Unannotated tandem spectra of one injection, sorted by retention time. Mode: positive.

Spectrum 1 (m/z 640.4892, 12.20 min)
108.103;5470 147.034;4810 163.041;5658 189.218;5470 197.128;4622 211.146;7359 227.004;8114 305.064;4905 332.100;6321 389.292;5000 411.453;6603 433.041;4905 516.285;4717 567.465;5188 569.457;6223 637.694;10000 638.840;6130 638.931;5092

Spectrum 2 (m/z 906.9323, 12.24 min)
159.039;1550 227.062;10000 229.069;927 266.092;1512 295.079;1777 363.102;3044 431.123;3196 494.797;1475 499.140;1664 503.488;983 533.509;1021 635.187;3062 636.177;1248 703.205;2817 771.221;1248 837.991;927 904.007;3232 904.997;1285

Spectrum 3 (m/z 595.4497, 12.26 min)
155.140;5546 227.062;5456 298.312;4274 321.022;3727 325.211;4091 363.107;6728 457.052;7816 469.449;3637 509.508;3727 510.516;4091 522.633;3727 524.815;3727 525.541;10000 529.517;5000 558.828;5456 570.317;3727 592.866;4001 593.745;4001

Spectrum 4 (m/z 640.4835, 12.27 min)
107.020;3926 159.039;8668 227.060;10000 233.150;3630 285.039;3776 303.113;4517 311.125;4813 363.113;4443 471.348;4813 481.490;3851 570.569;5404 606.660;3776 637.644;4368 637.705;3776 637.846;8593 638.244;4001 638.837;10000 638.977;6740

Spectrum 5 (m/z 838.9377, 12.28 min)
91.024;760 159.041;2267 227.060;10000 295.077;919 363.103;1696 431.117;2727 470.154;887 499.139;2029 500.161;872 538.175;1188 567.161;4407 568.174;776 635.179;1378 703.201;4421 771.211;983 772.858;1220 773.257;967 836.915;792

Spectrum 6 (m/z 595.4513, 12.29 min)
121.044;2325 133.049;1977 159.044;1822 189.175;2055 227.058;6124 243.249;1899 295.080;2947 358.441;1861 363.092;2675 389.032;1938 389.059;1822 396.075;1899 457.983;2131 525.537;10000 530.794;1822 593.577;1899 593.624;2131 593.923;1977

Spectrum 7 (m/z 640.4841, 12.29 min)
122.160;2783 227.054;4125 262.224;3247 272.281;2268 347.296;2628 364.244;2268 368.431;2217 376.374;2681 435.134;2217 437.450;3197 481.495;2628 503.160;2628 569.591;3556 593.606;2217 637.841;7631 637.976;2319 638.843;10000 638.890;5257

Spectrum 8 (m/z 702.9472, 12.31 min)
159.039;3589 160.044;594 179.198;606 227.060;10000 258.233;594 295.074;1030 299.065;570 363.100;3042 364.093;582 431.119;7188 432.123;861 499.146;679 510.589;570 567.157;1685 635.193;679 699.817;836 699.883;691 700.935;606

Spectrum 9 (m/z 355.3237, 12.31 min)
184.980;3979 187.144;5269 219.031;3979 221.139;5054 267.208;4087 287.250;5054 311.345;4087 313.276;4087 335.389;5269 353.366;10000 353.429;6987

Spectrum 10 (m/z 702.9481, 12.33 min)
122.158;702 135.065;648 159.040;4158 227.059;10000 228.063;621 231.042;661 295.076;648 363.097;4265 402.134;702 431.120;7627 432.122;769 499.147;2578 538.170;661 555.539;891 567.156;2942 661.760;810 699.952;1161 700.924;1188

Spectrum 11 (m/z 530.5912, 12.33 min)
121.048;2696 133.053;2303 159.044;2500 171.151;1961 217.027;1961 227.060;10000 228.105;1912 256.315;2206 363.104;2940 420.434;2352 439.454;2597 457.459;2107 465.372;1961 465.991;2206 497.523;2058 527.668;2548 528.804;5782 529.039;1912

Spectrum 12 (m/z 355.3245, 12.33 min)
63.016;7411 121.140;7067 122.156;10000 150.162;6898 159.037;6898 182.985;6035 187.148;7242 189.169;7930 191.184;6898 227.069;7242 239.267;7586 265.272;6379 291.265;8105 353.438;7761

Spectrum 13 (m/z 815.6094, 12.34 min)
125.164;1698 134.162;1625 150.194;1806 227.059;10000 228.264;1661 229.068;1734 229.182;1625 266.094;1734 273.297;1589 283.086;1950 329.405;1698 431.114;2780 445.529;2022 449.124;1698 511.678;1625 543.177;1661 799.032;1661 813.876;2600

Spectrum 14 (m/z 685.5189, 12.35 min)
122.122;1085 158.998;1675 227.005;1180 243.743;548 266.024;527 271.145;875 430.188;696 434.456;516 465.406;600 480.069;569 499.031;590 615.479;548 650.570;537 655.029;548 683.514;516 683.596;10000 683.659;1033 685.511;737

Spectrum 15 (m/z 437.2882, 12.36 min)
111.067;6713 133.120;6166 135.954;4796 156.140;5891 165.059;5343 233.129;6302 283.048;5208 299.043;4932 313.162;5755 371.250;10000 393.263;6302 395.456;5619 406.330;7400 426.791;5619 431.016;5343 432.860;4796 434.386;4109 435.331;3836

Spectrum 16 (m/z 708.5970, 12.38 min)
158.963;953 430.905;755 439.205;2228 440.201;1646 495.264;10000 496.266;3665 497.274;879 551.328;7783 552.330;2971 554.339;718 607.389;1918 608.388;1238 663.457;9331 664.459;4802 665.353;941 665.456;1472 704.799;891 705.473;978

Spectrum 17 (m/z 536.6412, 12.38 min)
158.961;1859 226.951;3718 265.010;2738 265.962;4800 281.053;10000 282.049;3480 283.047;2061 284.294;4868 299.063;2670 301.056;2907 327.969;3177 336.922;2196 362.925;2839 503.107;6589 504.104;3109 519.142;2332 533.588;1927 534.557;3211

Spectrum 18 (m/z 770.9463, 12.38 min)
108.079;8604 158.963;4485 226.951;10000 227.957;1361 237.146;1064 294.933;960 301.202;908 362.923;2007 430.913;4258 441.766;873 469.936;960 498.900;3857 499.900;1082 566.884;4397 634.873;1117 702.866;1641 767.539;1204 769.444;1973

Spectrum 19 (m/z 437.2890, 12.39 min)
105.969;7971 167.006;5784 184.888;6250 232.979;5784 252.051;6409 264.053;6096 299.127;6409 300.973;3750 304.975;6875 371.180;7034 374.249;6409 388.843;5471 421.227;6721 434.193;5938 434.282;7659 434.380;8284 435.229;10000 435.293;6096

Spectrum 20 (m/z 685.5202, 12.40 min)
226.954;1437 355.066;1033 664.455;1201 683.433;10000

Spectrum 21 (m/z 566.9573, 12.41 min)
158.962;3687 226.951;10000 227.948;909 282.316;1279 283.315;808 284.287;791 294.935;3215 295.942;1229 314.334;775 362.924;7710 430.914;7896 499.282;959 503.265;842 564.588;1010 564.883;842 565.279;1346 565.331;1094 565.382;1599

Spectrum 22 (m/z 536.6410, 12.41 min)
103.035;1991 129.983;2987 155.035;1991 197.970;2166 226.949;3118 239.096;1948 265.960;10000 281.050;3248 284.295;6366 313.020;2511 320.260;2252 337.797;2381 503.114;3075 533.356;2079 533.415;2468 534.354;2166 534.555;3377 534.836;2035

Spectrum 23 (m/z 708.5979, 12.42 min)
383.236;468 439.311;2101 440.317;480 495.387;10000 496.389;3015 497.393;649 551.463;4294 552.466;1350 553.469;466 607.538;2004 608.546;738 663.615;8350 664.617;2539 665.620;1091

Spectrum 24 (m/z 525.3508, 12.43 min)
130.023;1099 133.116;1048 185.036;1227 227.005;1023 293.026;1202 301.190;1048 311.374;1356 320.931;1074 321.939;1125 406.352;1099 413.435;1023 455.357;1048 457.236;1253 522.448;1099 522.723;10000 523.393;1330 523.608;1048 523.722;8441

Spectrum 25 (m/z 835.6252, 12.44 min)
159.004;619 173.122;10000 175.129;467 178.203;552 209.090;505 227.007;4875 228.009;705 279.023;581 295.012;829 363.017;1829 431.020;1523 499.025;762 507.460;505 567.028;2000 635.026;1076 703.029;1696 771.034;1295 771.655;543

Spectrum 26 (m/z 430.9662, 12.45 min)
105.067;570 141.077;616 149.063;632 159.001;1726 177.015;801 227.007;10000 266.030;647 295.017;740 297.170;601 301.031;647 362.285;693 363.020;955 369.318;632 415.351;693 429.266;632 429.344;801 429.393;755 429.424;1140

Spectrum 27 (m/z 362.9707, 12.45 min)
109.115;671 119.111;690 159.003;10000 160.005;970 198.015;728 227.007;9404 228.009;784 229.014;671 293.292;653 361.232;1604 361.265;989

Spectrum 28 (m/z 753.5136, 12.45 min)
94.087;1865 135.135;551 159.002;1461 227.008;2416 266.025;1157 397.392;595 405.049;607 419.362;854 420.351;1169 420.858;607 449.016;595 683.700;607 684.601;719 685.603;10000 686.610;5845 687.248;584 687.615;1809 688.609;978

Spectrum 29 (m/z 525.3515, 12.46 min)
145.165;1070 218.971;1210 256.003;1163 257.019;1257 320.935;1140 321.944;1024 392.961;1047 438.308;1257 440.264;1000 441.292;1070 455.374;1047 456.951;1280 459.072;1000 467.386;1373 485.398;1233 522.724;10000 523.398;1582 523.725;5652

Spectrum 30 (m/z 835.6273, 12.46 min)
158.973;598 159.003;1418 172.151;527 173.121;10000 174.123;1418 176.185;851 227.007;5571 295.010;1296 363.012;709 409.435;608 431.018;1246 499.022;790 551.504;638 567.026;2208 635.044;1044 685.600;841 703.036;2057 771.026;699

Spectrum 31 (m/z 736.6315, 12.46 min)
159.001;1952 227.006;10000 295.016;1688 363.018;1666 404.813;1448 431.021;4058 431.068;1272 495.383;3267 496.395;1338 551.460;1732 552.485;1382 567.009;1536 597.195;1075 607.534;1600 663.614;3750 664.625;1426 665.619;2040 733.608;1162

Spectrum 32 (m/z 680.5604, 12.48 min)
226.952;1624 270.981;920 383.142;1003 403.238;631 439.201;2659 439.240;920 440.201;734 495.265;6807 496.264;2130 551.327;3196 552.327;952 607.389;1220 608.398;858 663.452;10000 664.457;4541 665.466;1003 666.455;941 677.434;672

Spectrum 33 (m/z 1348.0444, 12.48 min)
226.955;1622 363.921;533 430.911;1683 451.301;569 498.909;472 527.003;472 566.886;920 685.434;10000 686.437;4529 687.436;1162 702.921;629 731.634;484 879.869;593 1013.240;533 1017.298;533 1183.246;533 1209.392;545 1288.694;666

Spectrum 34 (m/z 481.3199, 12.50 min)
121.101;4597 149.024;6205 189.086;5057 216.093;5057 226.946;7125 257.271;4136 261.228;4253 265.964;5401 275.168;6665 355.189;4597 364.896;4713 395.131;5747 416.994;4366 441.289;10000 472.186;4023 479.247;5977 479.339;5057

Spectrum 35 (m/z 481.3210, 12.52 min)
158.981;544 226.971;886 254.318;544 291.259;700 371.215;576 411.271;622 441.341;2986 442.356;700 442.379;622 461.534;560 467.280;700 467.663;576 478.332;576 478.862;917 479.314;544 479.585;544 481.321;10000

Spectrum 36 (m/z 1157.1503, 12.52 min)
158.982;10000 226.979;7388 264.956;4595 269.001;4775 271.016;3965 430.972;6665 444.957;3784 491.578;4055 498.659;3604 498.960;5586 507.276;3875 516.456;3875 642.534;4956 686.511;5044 838.967;4685 1042.944;4504 1094.951;3965 1157.163;7388

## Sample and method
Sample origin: Cyanobacteria
MS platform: maXis
Preparation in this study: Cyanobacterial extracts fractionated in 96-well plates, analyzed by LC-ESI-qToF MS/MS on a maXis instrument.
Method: LC-ESI-qToF MS/MS, maXis
Data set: Cyanobacteria
Repository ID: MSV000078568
